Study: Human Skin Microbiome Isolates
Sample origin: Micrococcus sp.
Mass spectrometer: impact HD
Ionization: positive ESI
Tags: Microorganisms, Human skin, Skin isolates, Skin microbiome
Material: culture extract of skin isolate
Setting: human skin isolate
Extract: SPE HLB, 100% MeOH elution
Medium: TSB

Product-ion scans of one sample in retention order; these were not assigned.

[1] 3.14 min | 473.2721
70.0320 = 376 | 86.0658 = 83 | 110.0439 = 33 | 116.0448 = 48 |
120.0547 = 214 | 166.0658 = 33 | 169.1144 = 47 | 183.1298 = 473 |
184.1333 = 49 | 197.1091 = 53 | 199.0675 = 55 | 201.1051 = 32 |
211.1266 = 180 | 212.1279 = 33 | 217.1174 = 430 | 218.1209 = 60 |
219.1327 = 62 | 229.1388 = 999 | 230.1419 = 138 | 231.1529 = 34 |
245.1143 = 144 | 263.1261 = 705 | 264.1294 = 122 | 328.2119 = 33 |
360.1850 = 35 | 376.2158 = 106

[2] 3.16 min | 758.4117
70.0319 = 40 | 199.0901 = 87 | 217.1172 = 188 | 218.1205 = 30 |
227.0871 = 280 | 228.0905 = 34 | 229.1026 = 62 | 245.1134 = 132 |
247.1150 = 50 | 268.1527 = 104 | 326.1618 = 42 | 344.1732 = 999 |
345.1762 = 182 | 387.2321 = 43 | 415.2285 = 38 | 471.2203 = 40 |
491.2476 = 73 | 588.3022 = 313 | 589.3052 = 121 | 758.4113 = 75

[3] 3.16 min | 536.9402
70.0321 = 220 | 84.0497 = 139 | 120.0548 = 123 | 129.0773 = 221 |
136.0517 = 129 | 166.0652 = 94 | 169.1128 = 263 | 181.0778 = 70 |
183.1301 = 46 | 195.0948 = 44 | 197.1100 = 126 | 209.0747 = 60 |
211.1271 = 63 | 215.1065 = 48 | 217.1168 = 130 | 226.1390 = 214 |
229.1391 = 96 | 240.1191 = 109 | 245.1145 = 102 | 258.1311 = 51 |
261.1105 = 50 | 263.1259 = 999 | 264.1287 = 179 | 326.1622 = 108 |
371.1676 = 77 | 389.1793 = 159 | 486.2366 = 48 | 511.2599 = 52

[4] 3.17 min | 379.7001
70.0317 = 401 | 72.0484 = 268 | 102.0261 = 152 | 110.0447 = 145 |
116.0431 = 119 | 118.0589 = 198 | 120.0550 = 322 | 143.0942 = 283 |
169.0767 = 217 | 169.1137 = 222 | 171.0929 = 224 | 183.0929 = 187 |
185.1458 = 159 | 199.0902 = 337 | 213.1415 = 118 | 217.1169 = 999 |
218.1195 = 194 | 227.0867 = 518 | 229.1021 = 240 | 229.1389 = 153 |
244.1149 = 207 | 245.1129 = 583 | 246.1168 = 153 | 265.1027 = 563 |
268.1531 = 291 | 320.1254 = 122 | 344.1720 = 213 | 378.1927 = 860

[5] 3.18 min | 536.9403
70.0319 = 219 | 84.0499 = 135 | 120.0547 = 117 | 129.0774 = 209 |
136.0517 = 119 | 166.0652 = 92 | 169.1129 = 276 | 181.0780 = 57 |
183.1302 = 192 | 197.1105 = 156 | 209.0755 = 55 | 211.1272 = 372 |
212.1301 = 53 | 215.1223 = 350 | 217.1166 = 109 | 226.1397 = 212 |
229.1392 = 426 | 230.1415 = 66 | 240.1196 = 107 | 245.1142 = 105 |
263.1257 = 999 | 264.1299 = 184 | 310.2023 = 80 | 324.2177 = 57 |
326.1616 = 107 | 371.1674 = 73 | 389.1786 = 162 | 511.2593 = 55

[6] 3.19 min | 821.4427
70.0320 = 148 | 155.0586 = 231 | 169.1134 = 553 | 197.1105 = 210 |
206.1009 = 290 | 215.1224 = 999 | 229.1387 = 411 | 244.1149 = 229 |
244.1513 = 132 | 263.1256 = 313 | 272.1479 = 365 | 314.1240 = 147 |
326.1633 = 164 | 331.1564 = 139 | 338.1268 = 422 | 351.1947 = 228 |
360.1843 = 325 | 385.2375 = 296 | 409.2025 = 485 | 430.2277 = 168 |
437.1990 = 909 | 438.2014 = 224 | 550.2866 = 351 | 559.2751 = 328 |
581.3661 = 243 | 607.3077 = 267 | 608.3773 = 138 | 714.3853 = 133

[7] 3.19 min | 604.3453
70.0320 = 106 | 110.0443 = 144 | 116.0441 = 147 | 136.0520 = 81 |
138.0426 = 99 | 164.0242 = 97 | 166.0403 = 999 | 167.0433 = 90 |
183.1301 = 730 | 184.1338 = 92 | 211.1273 = 700 | 212.1302 = 95 |
226.1031 = 68 | 229.1394 = 334 | 249.1203 = 171 | 251.1368 = 248 |
261.1199 = 246 | 263.1263 = 78 | 277.1176 = 146 | 279.1327 = 786 |
280.1360 = 124 | 326.1979 = 296 | 346.1790 = 94 | 376.1907 = 251 |
461.2848 = 82 | 489.2786 = 191 | 586.3350 = 73 | 604.3447 = 108

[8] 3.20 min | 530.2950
70.0321 = 131 | 120.0548 = 100 | 127.0615 = 377 | 155.0595 = 514 |
156.0626 = 54 | 183.1301 = 65 | 217.1170 = 62 | 229.1390 = 999 |
230.1421 = 151 | 274.1424 = 37 | 284.1263 = 76 | 302.1397 = 46 |
376.2157 = 30

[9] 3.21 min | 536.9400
70.0318 = 250 | 84.0501 = 136 | 120.0546 = 141 | 129.0776 = 228 |
136.0517 = 124 | 166.0654 = 101 | 169.1128 = 276 | 181.0776 = 71 |
183.1298 = 250 | 197.1103 = 146 | 211.1272 = 481 | 212.1292 = 69 |
215.1224 = 671 | 216.1247 = 82 | 217.1173 = 118 | 226.1394 = 186 |
229.1394 = 333 | 240.1197 = 111 | 245.1152 = 95 | 263.1256 = 999 |
264.1292 = 178 | 310.2016 = 77 | 324.2180 = 99 | 326.1612 = 106 |
328.2131 = 87 | 371.1675 = 67 | 389.1793 = 161 | 511.2607 = 62

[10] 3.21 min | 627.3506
70.0320 = 89 | 120.0547 = 54 | 127.0616 = 56 | 155.0595 = 320 |
183.1301 = 91 | 217.1172 = 240 | 218.1199 = 36 | 229.1390 = 999 |
230.1423 = 160 | 240.1548 = 38 | 244.1150 = 37 | 245.1136 = 200 |
252.1207 = 82 | 263.1256 = 58 | 270.1330 = 49 | 286.1644 = 410 |
287.1668 = 67 | 326.1979 = 99 | 327.2014 = 102 | 337.2141 = 131 |
360.1848 = 37 | 365.2098 = 72 | 383.2217 = 937 | 384.2252 = 212 |
399.1956 = 39 | 530.2965 = 80 | 624.0333 = 57 | 627.3496 = 300

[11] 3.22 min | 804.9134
70.0318 = 67 | 84.0500 = 56 | 129.0776 = 116 | 166.0642 = 123 |
169.1133 = 53 | 209.0754 = 61 | 215.1198 = 64 | 226.1385 = 88 |
229.1395 = 172 | 230.0986 = 52 | 240.1191 = 86 | 244.1147 = 132 |
245.1106 = 72 | 263.1259 = 999 | 264.1286 = 179 | 326.1632 = 81 |
326.1982 = 62 | 341.1731 = 69 | 371.1656 = 51 | 374.1641 = 54 |
389.1785 = 164 | 392.1760 = 79 | 588.3041 = 73 | 603.3364 = 56 |
633.3056 = 74 | 673.8436 = 64 | 714.3814 = 61 | 804.9127 = 572

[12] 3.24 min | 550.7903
70.0319 = 92 | 133.0363 = 54 | 136.0515 = 193 | 155.0594 = 120 |
183.1300 = 147 | 213.0701 = 135 | 217.1172 = 125 | 230.0979 = 999 |
231.1007 = 128 | 235.1288 = 157 | 236.1319 = 33 | 240.1561 = 41 |
245.1140 = 99 | 252.1204 = 105 | 263.1255 = 100 | 337.2144 = 355 |
338.2172 = 76 | 360.1837 = 38 | 365.2104 = 249 | 366.2134 = 67 |
399.1963 = 74

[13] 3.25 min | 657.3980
169.1128 = 38 | 171.1288 = 81 | 195.0945 = 34 | 197.1103 = 53 |
199.1259 = 149 | 229.1388 = 33 | 263.1259 = 487 | 264.1290 = 79 |
360.1837 = 999 | 361.1868 = 250 | 362.1897 = 35 | 459.2562 = 50

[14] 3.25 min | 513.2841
70.0322 = 108 | 72.0481 = 52 | 84.0136 = 39 | 120.0549 = 122 |
126.0299 = 44 | 148.0379 = 41 | 167.0972 = 43 | 171.1289 = 302 |
172.1319 = 38 | 195.0947 = 70 | 199.1262 = 97 | 209.0754 = 54 |
217.1176 = 133 | 227.0867 = 62 | 245.0999 = 999 | 246.1035 = 134 |
342.1726 = 277 | 343.1760 = 67 | 355.1538 = 38 | 358.2051 = 87 |
375.2327 = 38 | 427.2659 = 139 | 428.2686 = 40 | 455.2615 = 294 |
456.2655 = 87 | 472.2882 = 143 | 473.2921 = 46 | 486.2676 = 70

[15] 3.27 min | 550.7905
70.0319 = 108 | 133.0366 = 51 | 136.0516 = 188 | 155.0595 = 123 |
183.1301 = 185 | 211.1273 = 69 | 213.0702 = 146 | 217.1171 = 128 |
230.0982 = 999 | 231.1007 = 130 | 235.1291 = 175 | 240.1564 = 47 |
245.1139 = 124 | 252.1203 = 105 | 263.1260 = 103 | 337.2147 = 362 |
338.2171 = 77 | 360.1837 = 39 | 365.2107 = 258 | 366.2131 = 64 |
399.1962 = 76 | 439.2864 = 116

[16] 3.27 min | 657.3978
70.0320 = 45 | 169.1128 = 44 | 171.1284 = 78 | 195.0947 = 36 |
197.1109 = 54 | 199.1262 = 132 | 229.1391 = 68 | 263.1260 = 477 |
264.1289 = 81 | 360.1839 = 999 | 361.1879 = 255 | 459.2549 = 48

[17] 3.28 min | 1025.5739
197.1109 = 37 | 245.1013 = 72 | 342.1723 = 120 | 355.1537 = 45 |
373.1641 = 55 | 455.2608 = 153 | 456.2658 = 40 | 472.2894 = 40 |
478.2630 = 32 | 486.2672 = 47 | 554.3326 = 60 | 555.3304 = 51 |
583.3238 = 408 | 584.3227 = 170 | 585.3228 = 45 | 653.4042 = 84 |
654.4042 = 64 | 682.3953 = 233 | 683.3968 = 98 | 781.4645 = 424 |
782.4647 = 207 | 783.4665 = 58 | 827.4343 = 999 | 828.4336 = 529 |
829.4354 = 179 | 830.4363 = 40 | 926.5046 = 42 | 1025.5720 = 729

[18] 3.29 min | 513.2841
70.0321 = 191 | 72.0476 = 63 | 86.0664 = 72 | 116.0442 = 76 |
120.0550 = 167 | 169.1121 = 72 | 171.1289 = 325 | 195.0945 = 96 |
197.1099 = 77 | 199.0894 = 137 | 199.1267 = 122 | 209.0759 = 74 |
217.1174 = 179 | 227.0877 = 189 | 229.1389 = 164 | 244.1153 = 62 |
245.1002 = 999 | 246.1040 = 134 | 283.1167 = 89 | 342.1724 = 292 |
343.1747 = 93 | 344.1743 = 117 | 358.2045 = 118 | 427.2654 = 136 |
455.2611 = 382 | 456.2647 = 118 | 472.2882 = 152 | 486.2686 = 106

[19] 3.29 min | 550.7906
70.0320 = 207 | 86.0657 = 83 | 116.0436 = 68 | 120.0547 = 107 |
136.0515 = 334 | 155.0597 = 199 | 183.1300 = 487 | 211.1272 = 380 |
213.0698 = 174 | 217.1175 = 221 | 229.1391 = 180 | 230.0982 = 999 |
231.0825 = 434 | 235.1291 = 230 | 245.1122 = 229 | 252.1209 = 164 |
263.1261 = 245 | 326.1979 = 172 | 337.2151 = 515 | 338.2177 = 109 |
342.1725 = 71 | 342.2291 = 135 | 360.1844 = 68 | 365.2103 = 388 |
366.2143 = 74 | 399.1976 = 120 | 439.2870 = 548 | 440.2890 = 122

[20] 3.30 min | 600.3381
70.0318 = 172 | 100.0473 = 78 | 120.0549 = 331 | 121.0586 = 39 |
136.0517 = 40 | 142.0992 = 76 | 169.1131 = 47 | 183.1299 = 97 |
197.1105 = 999 | 198.1139 = 128 | 207.0958 = 32 | 211.1269 = 44 |
217.1173 = 102 | 225.1076 = 794 | 226.1111 = 117 | 229.1393 = 797 |
230.0980 = 39 | 230.1423 = 129 | 245.1137 = 71 | 263.1254 = 40 |
326.2131 = 44 | 342.2305 = 32 | 344.1878 = 93 | 372.1844 = 520 |
373.1874 = 143 | 376.2153 = 39 | 469.2412 = 58 | 600.3393 = 201

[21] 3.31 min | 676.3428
70.0320 = 78 | 104.0251 = 57 | 120.0546 = 94 | 166.0654 = 111 |
169.1130 = 38 | 181.0778 = 57 | 201.0879 = 60 | 209.0753 = 60 |
213.1070 = 61 | 217.1175 = 83 | 226.1393 = 119 | 229.0851 = 58 |
229.1389 = 39 | 245.1139 = 69 | 263.1260 = 999 | 264.1291 = 177 |
326.1620 = 59 | 376.1620 = 149 | 377.1651 = 31 | 389.2111 = 49 |
588.3017 = 37 | 633.3408 = 31 | 676.3426 = 132

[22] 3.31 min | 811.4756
155.0597 = 48 | 169.1132 = 50 | 197.1106 = 43 | 226.1397 = 44 |
254.1361 = 123 | 263.1260 = 196 | 264.1283 = 30 | 308.1864 = 34 |
325.2141 = 135 | 353.2103 = 204 | 354.2133 = 43 | 360.1838 = 999 |
361.1868 = 225 | 362.1894 = 30 | 407.2595 = 33 | 424.2864 = 138 |
425.2901 = 40 | 452.2825 = 199 | 453.2852 = 51 | 459.2558 = 48 |
549.3383 = 33 | 811.4741 = 85

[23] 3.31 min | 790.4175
70.0320 = 55 | 120.0551 = 113 | 136.0515 = 80 | 155.0596 = 127 |
217.1162 = 79 | 229.1392 = 633 | 230.1416 = 73 | 233.1134 = 162 |
244.1148 = 59 | 245.1142 = 106 | 261.1101 = 238 | 263.1262 = 62 |
286.1644 = 262 | 318.1348 = 58 | 337.2144 = 65 | 365.2097 = 47 |
383.2221 = 999 | 384.2254 = 221 | 390.1737 = 50 | 408.1862 = 99 |
505.2422 = 55 | 530.2941 = 169 | 531.2964 = 58 | 562.2653 = 71 |
573.3388 = 60 | 601.3340 = 59 | 627.3499 = 56 | 790.4167 = 859

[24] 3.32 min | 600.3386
70.0317 = 345 | 86.0658 = 101 | 100.0473 = 69 | 116.0446 = 94 |
120.0545 = 416 | 136.0515 = 111 | 142.0994 = 570 | 143.0997 = 75 |
169.1121 = 110 | 183.1299 = 218 | 197.1104 = 774 | 198.1130 = 171 |
211.1264 = 112 | 215.1215 = 107 | 217.1172 = 285 | 225.1073 = 704 |
226.1077 = 133 | 229.1391 = 999 | 230.0981 = 78 | 230.1416 = 126 |
244.1145 = 105 | 245.1085 = 184 | 263.1252 = 174 | 326.2111 = 154 |
344.1872 = 102 | 372.1841 = 376 | 373.1875 = 103 | 600.3382 = 159

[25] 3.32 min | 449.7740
70.0319 = 387 | 86.0657 = 839 | 116.0444 = 198 | 118.0602 = 200 |
120.0552 = 423 | 142.0738 = 182 | 143.0947 = 87 | 155.0597 = 91 |
156.0726 = 133 | 157.0869 = 166 | 169.0885 = 123 | 171.1285 = 127 |
183.1296 = 299 | 197.0848 = 169 | 214.1127 = 224 | 217.1157 = 151 |
229.1389 = 92 | 231.1548 = 449 | 245.1133 = 150 | 278.1436 = 269 |
311.1729 = 127 | 342.1721 = 122 | 351.6701 = 145 | 413.2234 = 258 |
427.2651 = 92 | 430.2513 = 999 | 431.2537 = 290 | 441.2184 = 121

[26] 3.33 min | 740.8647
70.0320 = 62 | 166.0655 = 89 | 167.0618 = 49 | 185.0727 = 70 |
209.0748 = 44 | 217.1171 = 201 | 218.1208 = 33 | 226.1393 = 140 |
233.0798 = 136 | 245.1140 = 104 | 261.0774 = 67 | 263.1257 = 999 |
264.1289 = 166 | 326.1613 = 47 | 351.1946 = 83 | 374.1632 = 39 |
379.1907 = 50 | 389.2116 = 42 | 392.1754 = 41 | 478.2616 = 45 |
585.3397 = 33 | 588.3026 = 44 | 610.8207 = 90 | 611.3218 = 85 |
611.8237 = 32 | 633.3411 = 40 | 714.3835 = 131 | 715.3874 = 54

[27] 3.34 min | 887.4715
120.0546 = 34 | 155.0597 = 44 | 183.1298 = 74 | 211.1274 = 58 |
233.1136 = 64 | 245.1144 = 36 | 252.1203 = 59 | 261.1100 = 79 |
268.1520 = 35 | 326.1982 = 38 | 337.2145 = 296 | 338.2171 = 59 |
365.2109 = 427 | 366.2146 = 83 | 383.2215 = 54 | 408.1859 = 42 |
480.2782 = 489 | 481.2815 = 139 | 484.2893 = 29 | 505.2417 = 34 |
512.2846 = 39 | 562.2655 = 43 | 627.3495 = 102 | 628.3542 = 37 |
744.4120 = 53 | 772.4052 = 135 | 773.4088 = 66 | 887.4703 = 999

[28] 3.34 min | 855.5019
169.1130 = 33 | 197.1101 = 71 | 199.0899 = 37 | 263.1256 = 179 |
296.1855 = 68 | 298.1649 = 171 | 360.1840 = 999 | 361.1866 = 233 |
362.1905 = 31 | 369.2423 = 58 | 395.2583 = 41 | 397.2383 = 336 |
398.2412 = 75 | 459.2563 = 55 | 468.3139 = 75 | 478.2994 = 63 |
496.3103 = 361 | 497.3130 = 101 | 855.5013 = 160

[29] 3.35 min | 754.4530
169.1133 = 84 | 197.1107 = 230 | 229.1392 = 47 | 263.1256 = 269 |
264.1293 = 44 | 296.1861 = 339 | 297.1889 = 67 | 360.1838 = 999 |
361.1873 = 233 | 367.2631 = 55 | 393.2434 = 35 | 395.2587 = 136 |
396.2626 = 31 | 459.2551 = 36 | 492.3145 = 48 | 754.4583 = 224

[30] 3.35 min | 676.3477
70.0319 = 171 | 120.0548 = 230 | 166.0658 = 113 | 177.0822 = 104 |
183.1300 = 258 | 189.0685 = 584 | 205.0792 = 117 | 211.1263 = 268 |
213.1065 = 275 | 217.1155 = 125 | 226.1391 = 152 | 229.1390 = 304 |
244.1146 = 272 | 245.1138 = 120 | 263.1258 = 999 | 264.1283 = 196 |
273.1483 = 206 | 318.1700 = 131 | 326.1983 = 217 | 341.1728 = 137 |
347.1993 = 199 | 375.1960 = 405 | 376.1608 = 125 | 386.2370 = 124 |
460.2883 = 534 | 461.2916 = 182 | 488.2829 = 450 | 489.2886 = 149
